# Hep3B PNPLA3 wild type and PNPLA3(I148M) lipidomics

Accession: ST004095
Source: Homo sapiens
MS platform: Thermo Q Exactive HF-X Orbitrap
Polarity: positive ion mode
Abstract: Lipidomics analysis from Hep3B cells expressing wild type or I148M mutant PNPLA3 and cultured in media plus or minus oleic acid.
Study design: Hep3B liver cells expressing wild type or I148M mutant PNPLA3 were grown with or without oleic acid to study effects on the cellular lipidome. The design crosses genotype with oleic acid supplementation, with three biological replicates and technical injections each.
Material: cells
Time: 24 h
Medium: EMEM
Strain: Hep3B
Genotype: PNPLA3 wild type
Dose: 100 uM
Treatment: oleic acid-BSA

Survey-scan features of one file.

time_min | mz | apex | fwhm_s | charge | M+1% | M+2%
20.21 | 549.487 | 1.1e8 | 8 | 1 | 40 | 6
20.21 | 1731.538 | 8.0e7 | 10 | 1 | 125 | 79
20.23 | 1679.507 | 1.5e8 | 7 | 1 | 118 | 72
20.24 | 874.785 | 2.3e9 | 11 | 1 | 61 | 20
20.24 | 822.754 | 9.6e8 | 6 | 1 | 58 | 18
20.24 | 575.503 | 1.3e8 | 8 | 1 | 40 | -
20.24 | 1653.491 | 8.7e7 | 7 | 1 | 120 | 76
20.24 | 1627.475 | 4.1e7 | 5 | 1 | 117 | 65
20.24 | 523.472 | 4.1e7 | 7 | 1 | 35 | 8
20.24 | 875.688 | 9.7e6 | 9 | - | - | -
20.24 | 867.266 | 9.7e6 | 8 | - | - | -
20.24 | 882.402 | 8.4e6 | 8 | - | - | -
20.24 | 841.583 | 8.3e6 | 7 | - | - | -
20.26 | 848.770 | 1.9e9 | 9 | - | - | -
20.26 | 850.776 | 3.6e8 | 9 | - | - | -
20.26 | 577.519 | 8.1e7 | 7 | 1 | 43 | 8
20.26 | 1601.460 | 1.2e7 | 5 | 1 | 122 | 74
20.26 | 856.049 | 9.5e6 | 7 | - | - | -
20.27 | 796.739 | 1.9e8 | 5 | 1 | 55 | 16
20.29 | 900.801 | 1.1e9 | 12 | 1 | 63 | 22
20.29 | 950.816 | 7.7e7 | 5 | 1 | 61 | 27
20.29 | 601.519 | 4.8e7 | 5 | 1 | 33 | -
20.29 | 551.503 | 2.7e7 | 6 | 1 | 36 | -
20.30 | 1757.554 | 3.7e7 | 7 | 1 | 116 | 70
20.33 | 924.801 | 8.1e7 | 5 | 1 | 70 | -
20.33 | 879.741 | 1.3e7 | 17 | 1 | 63 | -
20.36 | 938.816 | 2.7e7 | 8 | 1 | 77 | 26
20.36 | 898.785 | 2.6e7 | 5 | 1 | 66 | -
20.36 | 964.832 | 1.2e7 | 9 | 1 | 70 | 30
20.36 | 1002.848 | 1.2e7 | 6 | 1 | 68 | 30
20.36 | 1028.862 | 9.6e6 | 5 | 1 | 65 | 22
20.38 | 926.817 | 7.8e8 | 5 | 1 | 65 | 22
20.38 | 1783.569 | 1.4e7 | 10 | 1 | 130 | 86
20.38 | 1809.586 | 1.2e7 | 5 | 1 | 117 | 80
20.39 | 810.754 | 2.8e7 | 4 | 1 | 54 | -
20.39 | 685.624 | 1.7e7 | 23 | - | - | -
20.39 | 905.757 | 1.4e7 | 7 | 1 | 63 | 21
20.39 | 627.534 | 1.2e7 | 5 | 1 | 42 | 17
20.39 | 931.772 | 1.2e7 | 5 | 1 | 67 | 27
20.41 | 912.801 | 3.8e7 | 5 | 1 | 64 | -
20.42 | 1054.880 | 8.4e6 | 5 | 1 | 73 | -
20.44 | 888.801 | 9.8e8 | 5 | 1 | 63 | 20
20.44 | 976.833 | 1.0e8 | 5 | 1 | 66 | -
20.44 | 1760.571 | 1.8e7 | 5 | 1 | 68 | 30
20.44 | 1745.555 | 1.5e7 | 8 | 1 | 108 | 68
20.44 | 893.756 | 1.5e7 | 5 | 1 | 60 | 23
20.44 | 886.785 | 8.6e6 | 5 | 1 | 51 | -
20.45 | 589.519 | 3.8e7 | 5 | 1 | 40 | -
20.45 | 1733.554 | 3.7e7 | 4 | 1 | 108 | 74
20.47 | 862.786 | 1.1e9 | 5 | 1 | 61 | 19
20.47 | 1707.538 | 3.7e7 | 5 | 1 | 125 | 74
20.47 | 867.741 | 1.6e7 | 6 | 1 | 69 | 20
20.48 | 563.503 | 4.0e7 | 6 | 1 | 41 | 8
20.48 | 1681.523 | 2.7e7 | 5 | 1 | 112 | 68
20.48 | 1797.585 | 1.2e7 | 10 | 1 | 133 | 70
20.48 | 918.812 | 8.7e6 | 6 | 1 | 60 | -
20.50 | 836.770 | 5.9e8 | 5 | 1 | 58 | 18
20.50 | 950.817 | 9.7e7 | 5 | 1 | 69 | -
20.50 | 1771.569 | 1.4e7 | 9 | 1 | 122 | 72
20.50 | 537.488 | 1.3e7 | 6 | 1 | 38 | -
20.50 | 1655.508 | 1.1e7 | 5 | 1 | 123 | 78
20.50 | 841.726 | 1.0e7 | 5 | 1 | 51 | 19
20.53 | 810.754 | 1.1e8 | 5 | 1 | 56 | 17
20.53 | 914.817 | 6.6e7 | 8 | 1 | 66 | 26
20.53 | 924.801 | 4.4e7 | 4 | 1 | 59 | -
20.54 | 1002.848 | 2.2e7 | 5 | 1 | 67 | -
20.56 | 978.848 | 1.2e9 | 5 | 1 | 71 | 26
20.56 | 983.803 | 2.2e7 | 4 | 1 | 62 | 20
20.56 | 1005.861 | 2.1e7 | 7 | 1 | 73 | 32
20.56 | 1939.663 | 1.2e7 | 4 | 1 | 152 | -
20.56 | 1034.873 | 9.0e6 | 5 | 1 | 67 | 27
20.57 | 1913.649 | 1.5e7 | 5 | 1 | 145 | 104
20.57 | 679.566 | 1.1e7 | 5 | 1 | 54 | -
20.59 | 952.833 | 1.1e9 | 5 | 1 | 69 | 24
20.59 | 957.788 | 1.9e7 | 5 | 1 | 69 | 19
20.59 | 1887.632 | 1.1e7 | 5 | 1 | 147 | 96
20.59 | 1008.857 | 8.3e6 | 5 | 1 | 68 | 27
20.62 | 850.785 | 1.1e8 | 4 | 1 | 51 | -
20.62 | 940.832 | 4.9e7 | 5 | 1 | 69 | 24
20.62 | 1004.862 | 1.7e7 | 6 | - | - | -
20.62 | 1837.616 | 1.0e7 | 5 | 1 | 137 | 98
20.62 | 714.617 | 9.9e6 | 4 | - | - | -
20.63 | 907.772 | 2.1e7 | 5 | 1 | 74 | 24
20.63 | 958.842 | 9.6e6 | 6 | 1 | 66 | -
20.65 | 1811.602 | 1.5e7 | 6 | 1 | 156 | 93
20.66 | 1787.600 | 3.3e8 | 5 | 1 | 129 | 85
20.66 | 911.821 | 9.0e6 | 5 | 1 | 44 | -
20.68 | 902.817 | 3.4e9 | 6 | 1 | 64 | 21
20.68 | 603.534 | 2.7e8 | 6 | 1 | 45 | 9
20.68 | 894.933 | 1.5e7 | 5 | - | - | -
20.68 | 910.804 | 1.5e7 | 5 | - | - | -
20.68 | 895.923 | 1.1e7 | 5 | 1 | 26 | -
20.69 | 1761.585 | 3.0e8 | 5 | 1 | 126 | 82
20.72 | 876.801 | 2.7e9 | 5 | 1 | 62 | 19
20.72 | 1735.569 | 2.4e8 | 5 | 1 | 123 | 82
20.72 | 869.256 | 1.1e7 | 5 | - | - | -
20.72 | 884.445 | 1.1e7 | 6 | - | - | -
20.74 | 577.519 | 2.4e8 | 6 | 1 | 38 | 8
20.74 | 1709.554 | 2.0e8 | 5 | 1 | 124 | 70
20.75 | 850.785 | 1.8e9 | 6 | 1 | 59 | 20
